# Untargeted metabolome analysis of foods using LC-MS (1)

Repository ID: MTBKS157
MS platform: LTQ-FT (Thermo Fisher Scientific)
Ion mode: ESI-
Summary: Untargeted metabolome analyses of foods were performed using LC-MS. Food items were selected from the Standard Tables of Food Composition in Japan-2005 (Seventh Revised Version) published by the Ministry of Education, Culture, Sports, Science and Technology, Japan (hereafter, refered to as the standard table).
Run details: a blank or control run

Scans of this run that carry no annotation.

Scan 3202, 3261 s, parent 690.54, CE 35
535.45 -- 1.00
658.74 -- 0.94
642.28 -- 0.82
672.67 -- 0.66
654.17 -- 0.51
644.15 -- 0.40
657.57 -- 0.39
633.87 -- 0.30
556.78 -- 0.29
681.37 -- 0.29
655.09 -- 0.17
690.73 -- 0.15
461.67 -- 0.13
663.43 -- 0.12
575.16 -- 0.09
595.02 -- 0.07
607.95 -- 0.07
652.98 -- 0.07
671.97 -- 0.06

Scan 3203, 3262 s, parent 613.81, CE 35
570.21 -- 1.00
595.67 -- 0.78
603.09 -- 0.58
594.01 -- 0.56
567.20 -- 0.56
371.15 -- 0.52
595.05 -- 0.52
578.07 -- 0.46
545.53 -- 0.42
408.22 -- 0.37
560.25 -- 0.33
579.49 -- 0.29
613.64 -- 0.23
604.17 -- 0.21
586.54 -- 0.21
555.43 -- 0.19
395.81 -- 0.18
553.17 -- 0.16
433.27 -- 0.16
581.43 -- 0.13
596.40 -- 0.13
604.78 -- 0.11
535.48 -- 0.10
402.16 -- 0.10
577.21 -- 0.09
374.41 -- 0.09
439.74 -- 0.09
508.24 -- 0.08

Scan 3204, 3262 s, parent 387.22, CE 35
369.17 -- 1.00
351.21 -- 0.25
341.27 -- 0.23
343.13 -- 0.18
369.88 -- 0.12
345.12 -- 0.08
373.17 -- 0.06
350.08 -- 0.06
327.12 -- 0.06
353.05 -- 0.05
346.36 -- 0.05
367.48 -- 0.05
295.05 -- 0.04
354.49 -- 0.04
371.06 -- 0.04
185.30 -- 0.03
256.99 -- 0.03

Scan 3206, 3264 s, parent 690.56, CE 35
644.04 -- 1.00
594.17 -- 0.73
672.73 -- 0.47
658.20 -- 0.41
583.77 -- 0.29
635.85 -- 0.25
669.89 -- 0.25
491.94 -- 0.17
653.65 -- 0.17
495.75 -- 0.14
649.48 -- 0.13
660.92 -- 0.13
647.10 -- 0.09
634.17 -- 0.09

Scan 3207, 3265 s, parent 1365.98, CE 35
1347.06 -- 1.00

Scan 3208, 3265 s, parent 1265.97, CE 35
1105.98 -- 1.00
644.47 -- 0.16
1112.03 -- 0.12
1006.15 -- 0.06

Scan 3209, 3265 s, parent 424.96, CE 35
407.02 -- 1.00
378.46 -- 0.86
381.24 -- 0.80
379.13 -- 0.60
406.27 -- 0.53
389.21 -- 0.46
338.96 -- 0.42
388.35 -- 0.34
402.61 -- 0.23
368.34 -- 0.22
386.06 -- 0.21
337.74 -- 0.21
408.09 -- 0.18
405.24 -- 0.17
415.79 -- 0.16
183.10 -- 0.15
409.83 -- 0.12
329.71 -- 0.12
336.67 -- 0.11
237.00 -- 0.10
396.91 -- 0.10
351.02 -- 0.09
248.90 -- 0.09
185.96 -- 0.08
387.14 -- 0.08
353.48 -- 0.07
356.94 -- 0.07
382.12 -- 0.06

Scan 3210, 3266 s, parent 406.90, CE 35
310.94 -- 1.00
389.00 -- 0.49
361.36 -- 0.27
370.09 -- 0.16
293.04 -- 0.10
362.99 -- 0.10
388.20 -- 0.09
368.31 -- 0.07
397.40 -- 0.07
314.15 -- 0.07
360.27 -- 0.06
338.99 -- 0.06
185.02 -- 0.06
389.92 -- 0.06
203.18 -- 0.05
221.08 -- 0.05
315.28 -- 0.04
380.72 -- 0.04
308.89 -- 0.04
379.92 -- 0.04
371.16 -- 0.04
322.99 -- 0.03

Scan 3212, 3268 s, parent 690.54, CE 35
602.09 -- 1.00

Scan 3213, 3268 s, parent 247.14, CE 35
229.15 -- 1.00

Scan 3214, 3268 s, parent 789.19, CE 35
701.75 -- 1.00
770.61 -- 0.96
700.87 -- 0.92
702.68 -- 0.50
688.64 -- 0.49
745.60 -- 0.43
779.85 -- 0.32
419.32 -- 0.30
766.78 -- 0.30
638.01 -- 0.28
742.21 -- 0.27
762.75 -- 0.22
687.92 -- 0.19
617.14 -- 0.19
420.24 -- 0.18
720.88 -- 0.17
771.24 -- 0.14
458.55 -- 0.12
699.24 -- 0.12
729.92 -- 0.06

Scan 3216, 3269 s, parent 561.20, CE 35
542.77 -- 1.00
515.26 -- 0.83
526.20 -- 0.66
544.16 -- 0.56
503.32 -- 0.46
473.31 -- 0.44
517.31 -- 0.44
270.84 -- 0.40
300.96 -- 0.35
465.06 -- 0.30
543.37 -- 0.30
501.36 -- 0.29
531.67 -- 0.29
536.82 -- 0.26
523.38 -- 0.24
518.01 -- 0.22
494.15 -- 0.22
197.03 -- 0.22
522.06 -- 0.19
460.65 -- 0.18
478.89 -- 0.18
538.49 -- 0.16
498.83 -- 0.14
447.12 -- 0.12
345.34 -- 0.10
461.94 -- 0.10
525.32 -- 0.09

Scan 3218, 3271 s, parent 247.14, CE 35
229.10 -- 1.00

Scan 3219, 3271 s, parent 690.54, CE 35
672.93 -- 1.00
644.10 -- 0.98
690.62 -- 0.62
646.72 -- 0.54
576.96 -- 0.33
630.56 -- 0.26
635.84 -- 0.21
637.61 -- 0.15
644.94 -- 0.14
668.83 -- 0.12
558.10 -- 0.11
590.24 -- 0.11
681.15 -- 0.08
471.19 -- 0.07

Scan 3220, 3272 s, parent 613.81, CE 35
567.17 -- 1.00
595.14 -- 0.85
587.06 -- 0.49
576.58 -- 0.45
569.22 -- 0.32
568.11 -- 0.31
581.20 -- 0.30
571.33 -- 0.25
577.65 -- 0.25
465.36 -- 0.24
596.77 -- 0.24
517.89 -- 0.23
595.90 -- 0.22
605.81 -- 0.21
409.26 -- 0.21
511.45 -- 0.17
584.89 -- 0.16
383.12 -- 0.16
583.25 -- 0.15
570.38 -- 0.15
554.29 -- 0.14
513.14 -- 0.13
545.69 -- 0.12
605.02 -- 0.09
474.89 -- 0.09
551.20 -- 0.09
385.68 -- 0.07

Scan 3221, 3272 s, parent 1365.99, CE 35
1322.12 -- 1.00

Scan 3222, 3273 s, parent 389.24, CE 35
371.13 -- 1.00
343.02 -- 0.56
353.26 -- 0.38
345.11 -- 0.29
331.05 -- 0.12
371.99 -- 0.10
289.36 -- 0.09
261.21 -- 0.08
229.54 -- 0.08
226.93 -- 0.08
352.16 -- 0.07
327.36 -- 0.07
294.01 -- 0.07
293.07 -- 0.07
370.03 -- 0.07
346.21 -- 0.07
317.24 -- 0.06
355.08 -- 0.06
253.35 -- 0.06
257.05 -- 0.06
233.27 -- 0.06
171.10 -- 0.05
231.10 -- 0.05
351.23 -- 0.05
275.13 -- 0.05
301.53 -- 0.05
197.73 -- 0.04
285.18 -- 0.04

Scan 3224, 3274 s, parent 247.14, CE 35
229.12 -- 1.00
231.12 -- 0.04
203.03 -- 0.03

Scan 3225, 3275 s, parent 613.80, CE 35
596.13 -- 1.00
595.42 -- 0.56
597.57 -- 0.36
558.62 -- 0.33
614.02 -- 0.32
568.13 -- 0.24
545.76 -- 0.24
482.08 -- 0.24
570.04 -- 0.23
586.65 -- 0.22
474.01 -- 0.20
553.75 -- 0.17
294.98 -- 0.17
517.89 -- 0.16
502.51 -- 0.12
207.11 -- 0.12
232.06 -- 0.12
530.23 -- 0.12
407.56 -- 0.11
578.23 -- 0.11
594.31 -- 0.11
176.89 -- 0.10
315.44 -- 0.10
532.95 -- 0.10
456.70 -- 0.09
506.68 -- 0.07
513.41 -- 0.07
567.11 -- 0.07

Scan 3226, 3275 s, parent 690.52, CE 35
669.64 -- 1.00
663.72 -- 1.00
644.00 -- 0.98
671.83 -- 0.81
317.10 -- 0.70
681.04 -- 0.56
654.02 -- 0.52
646.17 -- 0.40
532.18 -- 0.39
459.74 -- 0.36
644.90 -- 0.34
524.53 -- 0.33
374.27 -- 0.29
597.22 -- 0.28
286.81 -- 0.26
602.90 -- 0.24
666.77 -- 0.22
684.77 -- 0.20
591.45 -- 0.20
386.40 -- 0.20
616.91 -- 0.19
241.69 -- 0.16
621.23 -- 0.16
682.18 -- 0.15
238.04 -- 0.14
452.21 -- 0.14
628.17 -- 0.12
525.17 -- 0.11

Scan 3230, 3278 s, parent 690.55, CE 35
672.80 -- 1.00
654.29 -- 0.88
658.43 -- 0.73
643.84 -- 0.71
671.60 -- 0.68
643.04 -- 0.53
681.48 -- 0.51
554.53 -- 0.49
619.78 -- 0.38
667.95 -- 0.31
623.41 -- 0.26
584.52 -- 0.26
633.08 -- 0.25
619.09 -- 0.25
558.97 -- 0.24
594.14 -- 0.23
601.38 -- 0.21
595.40 -- 0.20
484.70 -- 0.19
605.16 -- 0.19
644.51 -- 0.19
669.27 -- 0.19
582.81 -- 0.18
199.94 -- 0.15
357.72 -- 0.12
645.12 -- 0.12
573.22 -- 0.12
562.32 -- 0.11

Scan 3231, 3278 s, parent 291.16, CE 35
273.23 -- 1.00
229.16 -- 0.19
213.22 -- 0.17
255.12 -- 0.13
272.24 -- 0.07
247.11 -- 0.04
179.10 -- 0.03
231.17 -- 0.03

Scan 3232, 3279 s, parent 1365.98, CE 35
1206.20 -- 1.00
1205.41 -- 0.13

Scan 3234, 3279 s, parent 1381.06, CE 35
936.78 -- 1.00
1381.23 -- 0.41
1336.39 -- 0.23
1362.99 -- 0.17
1030.30 -- 0.14
1050.14 -- 0.12
1296.73 -- 0.08

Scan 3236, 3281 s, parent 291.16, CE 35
273.11 -- 1.00
229.24 -- 0.15
213.18 -- 0.11
255.28 -- 0.10
271.10 -- 0.04
247.29 -- 0.04
245.08 -- 0.03

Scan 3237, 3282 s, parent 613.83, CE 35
605.20 -- 1.00
567.46 -- 0.83
568.08 -- 0.81
595.40 -- 0.76
427.19 -- 0.74
577.98 -- 0.60
596.16 -- 0.59
522.59 -- 0.50
545.28 -- 0.50
577.16 -- 0.47
566.83 -- 0.38
517.19 -- 0.38
596.91 -- 0.37
518.03 -- 0.32
528.50 -- 0.31
585.87 -- 0.28
416.12 -- 0.27
569.17 -- 0.27
552.11 -- 0.24
449.28 -- 0.22
541.83 -- 0.20
388.29 -- 0.20
583.91 -- 0.20
598.40 -- 0.19
591.17 -- 0.19
559.41 -- 0.18
592.94 -- 0.15
217.22 -- 0.12

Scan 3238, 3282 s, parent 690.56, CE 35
667.44 -- 1.00
643.72 -- 0.75
690.72 -- 0.73
671.92 -- 0.52
682.71 -- 0.47
668.15 -- 0.41
647.52 -- 0.37
492.58 -- 0.35
672.86 -- 0.31
653.99 -- 0.30
540.00 -- 0.28
642.19 -- 0.25
617.90 -- 0.23
656.09 -- 0.23
659.28 -- 0.21
459.05 -- 0.21
645.02 -- 0.20
438.83 -- 0.14
600.13 -- 0.13
582.88 -- 0.13
631.18 -- 0.12
654.66 -- 0.12

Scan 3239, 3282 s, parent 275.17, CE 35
257.15 -- 1.00
231.14 -- 0.11

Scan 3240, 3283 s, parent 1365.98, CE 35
1206.23 -- 1.00
1320.15 -- 0.56

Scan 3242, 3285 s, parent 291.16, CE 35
273.11 -- 1.00
229.27 -- 0.15
255.24 -- 0.13
247.16 -- 0.07
213.17 -- 0.07
257.12 -- 0.06

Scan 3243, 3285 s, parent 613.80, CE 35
567.03 -- 1.00
595.90 -- 0.76
568.06 -- 0.62
577.99 -- 0.56
544.80 -- 0.54
605.52 -- 0.48
555.36 -- 0.45
516.91 -- 0.37
193.09 -- 0.35
512.98 -- 0.32
550.50 -- 0.28
540.88 -- 0.28
595.05 -- 0.20
399.83 -- 0.20
408.89 -- 0.18
518.25 -- 0.17
438.05 -- 0.16
385.11 -- 0.15
553.08 -- 0.14
310.97 -- 0.14
245.71 -- 0.13
594.08 -- 0.13
483.19 -- 0.13
551.58 -- 0.11
476.14 -- 0.11
327.27 -- 0.11
523.20 -- 0.10
273.29 -- 0.10

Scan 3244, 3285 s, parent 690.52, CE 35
672.90 -- 1.00
644.75 -- 0.47
540.87 -- 0.42
628.59 -- 0.36
671.72 -- 0.35
594.51 -- 0.34
642.62 -- 0.34
659.24 -- 0.30
626.97 -- 0.29
690.60 -- 0.23
619.22 -- 0.20
559.99 -- 0.19
646.67 -- 0.18
625.37 -- 0.15
670.90 -- 0.14
646.00 -- 0.13
623.21 -- 0.12
601.47 -- 0.12
670.27 -- 0.11
654.67 -- 0.10
518.97 -- 0.09
500.25 -- 0.09
556.49 -- 0.08
647.28 -- 0.07
652.22 -- 0.06
579.93 -- 0.05

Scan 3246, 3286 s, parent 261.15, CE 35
243.22 -- 1.00
215.01 -- 0.04

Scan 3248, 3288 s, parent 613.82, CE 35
566.96 -- 1.00
595.82 -- 0.77
534.72 -- 0.46
577.76 -- 0.43
567.95 -- 0.42
546.07 -- 0.24
482.82 -- 0.24
561.51 -- 0.21
524.05 -- 0.19
579.50 -- 0.18
576.72 -- 0.17
315.11 -- 0.16
517.22 -- 0.16
585.69 -- 0.16
388.10 -- 0.14
570.22 -- 0.14
575.54 -- 0.13
480.21 -- 0.10
599.67 -- 0.08
605.06 -- 0.08
569.16 -- 0.08
377.58 -- 0.07
540.71 -- 0.07
471.42 -- 0.07
221.14 -- 0.07

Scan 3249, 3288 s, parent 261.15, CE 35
243.10 -- 1.00
216.94 -- 0.08
243.91 -- 0.04

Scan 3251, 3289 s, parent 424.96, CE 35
379.20 -- 1.00
388.42 -- 0.65
406.51 -- 0.65
407.45 -- 0.48
381.36 -- 0.29
415.93 -- 0.28
359.16 -- 0.23
154.94 -- 0.17
337.27 -- 0.15
325.09 -- 0.15
409.01 -- 0.14
389.08 -- 0.13
264.99 -- 0.12
387.29 -- 0.12
351.26 -- 0.12
345.24 -- 0.12
198.96 -- 0.11
361.24 -- 0.10
329.26 -- 0.09
319.44 -- 0.09
167.00 -- 0.09
281.30 -- 0.08
394.84 -- 0.06
256.97 -- 0.06
364.01 -- 0.06
363.16 -- 0.06
283.35 -- 0.04
307.50 -- 0.04

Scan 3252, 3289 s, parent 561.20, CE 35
542.92 -- 1.00
525.21 -- 0.86
514.70 -- 0.77
552.08 -- 0.51
515.46 -- 0.50
501.24 -- 0.24
518.01 -- 0.17
517.37 -- 0.16
522.92 -- 0.13
363.93 -- 0.13
435.28 -- 0.12
359.29 -- 0.10
560.81 -- 0.09
543.61 -- 0.09
499.21 -- 0.09
365.38 -- 0.09
459.78 -- 0.08
558.32 -- 0.08
423.00 -- 0.07
457.67 -- 0.06
519.90 -- 0.06
340.28 -- 0.05
218.15 -- 0.05
478.67 -- 0.05
508.35 -- 0.04
442.06 -- 0.04
519.25 -- 0.04
497.63 -- 0.04

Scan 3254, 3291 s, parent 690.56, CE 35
529.78 -- 1.00
416.87 -- 0.85
654.34 -- 0.65
614.37 -- 0.50
349.46 -- 0.49
310.90 -- 0.48
627.41 -- 0.45
660.39 -- 0.43
645.15 -- 0.41
671.77 -- 0.36
526.92 -- 0.35
690.61 -- 0.34
319.29 -- 0.33
658.56 -- 0.33
662.47 -- 0.33
582.17 -- 0.27
241.05 -- 0.25
593.34 -- 0.23
672.88 -- 0.19
647.03 -- 0.19
374.22 -- 0.18
599.83 -- 0.17
492.11 -- 0.15

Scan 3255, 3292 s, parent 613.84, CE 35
595.81 -- 1.00
581.43 -- 0.68
525.97 -- 0.61
567.28 -- 0.57
507.05 -- 0.56
582.06 -- 0.56
595.04 -- 0.54
530.23 -- 0.51
568.14 -- 0.50
578.15 -- 0.48
517.94 -- 0.41
491.29 -- 0.34
543.82 -- 0.33
231.05 -- 0.33
516.39 -- 0.30
395.01 -- 0.23
401.57 -- 0.23
421.40 -- 0.21
599.27 -- 0.21
415.00 -- 0.21
434.90 -- 0.20
573.07 -- 0.19
336.29 -- 0.19
407.11 -- 0.19
511.12 -- 0.18
597.01 -- 0.13
604.43 -- 0.13
560.41 -- 0.13

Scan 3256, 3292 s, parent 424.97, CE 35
389.23 -- 1.00
324.41 -- 0.71
328.16 -- 0.51
406.37 -- 0.50
378.45 -- 0.44
379.11 -- 0.43
388.21 -- 0.40
407.32 -- 0.31
387.39 -- 0.30
365.95 -- 0.29
416.52 -- 0.26
350.85 -- 0.22
381.49 -- 0.19
371.37 -- 0.18
356.36 -- 0.11
295.02 -- 0.11
283.97 -- 0.11
297.34 -- 0.10
137.11 -- 0.10
339.35 -- 0.09
331.07 -- 0.09
255.29 -- 0.09
269.34 -- 0.07
238.08 -- 0.07
367.14 -- 0.07
368.46 -- 0.06
396.97 -- 0.06
383.28 -- 0.05

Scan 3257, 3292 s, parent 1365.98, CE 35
1206.05 -- 1.00
1213.92 -- 0.71

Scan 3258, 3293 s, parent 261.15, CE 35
243.11 -- 1.00
214.98 -- 0.05
224.97 -- 0.03

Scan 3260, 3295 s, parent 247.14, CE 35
229.21 -- 1.00
202.91 -- 0.05

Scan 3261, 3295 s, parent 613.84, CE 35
595.28 -- 1.00
577.91 -- 0.50
597.82 -- 0.40
596.21 -- 0.36
523.10 -- 0.25
545.02 -- 0.25
580.46 -- 0.23
567.89 -- 0.22
526.12 -- 0.22
508.11 -- 0.19
243.25 -- 0.18
475.19 -- 0.16
536.06 -- 0.15
569.35 -- 0.14
565.47 -- 0.14
421.15 -- 0.13
460.15 -- 0.12
470.26 -- 0.11
495.36 -- 0.11
327.33 -- 0.10
477.14 -- 0.07
331.10 -- 0.06
393.45 -- 0.06

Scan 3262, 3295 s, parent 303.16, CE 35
285.20 -- 1.00
267.17 -- 0.06

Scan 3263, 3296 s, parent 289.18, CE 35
271.19 -- 1.00
253.29 -- 0.23
245.17 -- 0.05
255.05 -- 0.04
227.20 -- 0.04

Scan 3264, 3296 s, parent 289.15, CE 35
271.23 -- 1.00
253.18 -- 0.15

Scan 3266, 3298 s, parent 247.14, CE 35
229.21 -- 1.00

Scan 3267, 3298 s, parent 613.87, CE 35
596.01 -- 1.00
452.34 -- 0.56
561.02 -- 0.50
577.82 -- 0.47
494.53 -- 0.36
569.39 -- 0.36
555.29 -- 0.28
567.05 -- 0.28
558.83 -- 0.27
524.06 -- 0.25
597.07 -- 0.21
522.85 -- 0.19
545.80 -- 0.18
359.11 -- 0.18
567.94 -- 0.17
517.09 -- 0.16
412.87 -- 0.13
576.14 -- 0.12
592.70 -- 0.12
541.84 -- 0.11
260.02 -- 0.10
244.15 -- 0.10
408.03 -- 0.09
329.16 -- 0.09
525.35 -- 0.07
586.34 -- 0.07
598.80 -- 0.06
344.31 -- 0.05

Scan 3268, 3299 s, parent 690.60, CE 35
644.17 -- 1.00
590.12 -- 0.82
586.28 -- 0.78
671.97 -- 0.63
561.86 -- 0.61
408.93 -- 0.59
616.24 -- 0.53
662.82 -- 0.52
644.96 -- 0.51
628.20 -- 0.43
486.91 -- 0.40
672.76 -- 0.33
545.44 -- 0.23
669.86 -- 0.23
332.95 -- 0.21
681.35 -- 0.20
618.80 -- 0.20
273.14 -- 0.19
581.90 -- 0.19
376.25 -- 0.17
626.98 -- 0.16
598.15 -- 0.15
621.53 -- 0.14
589.50 -- 0.11
642.82 -- 0.11
608.34 -- 0.10

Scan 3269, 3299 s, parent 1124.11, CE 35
1083.38 -- 1.00
1068.42 -- 0.33
1088.44 -- 0.30
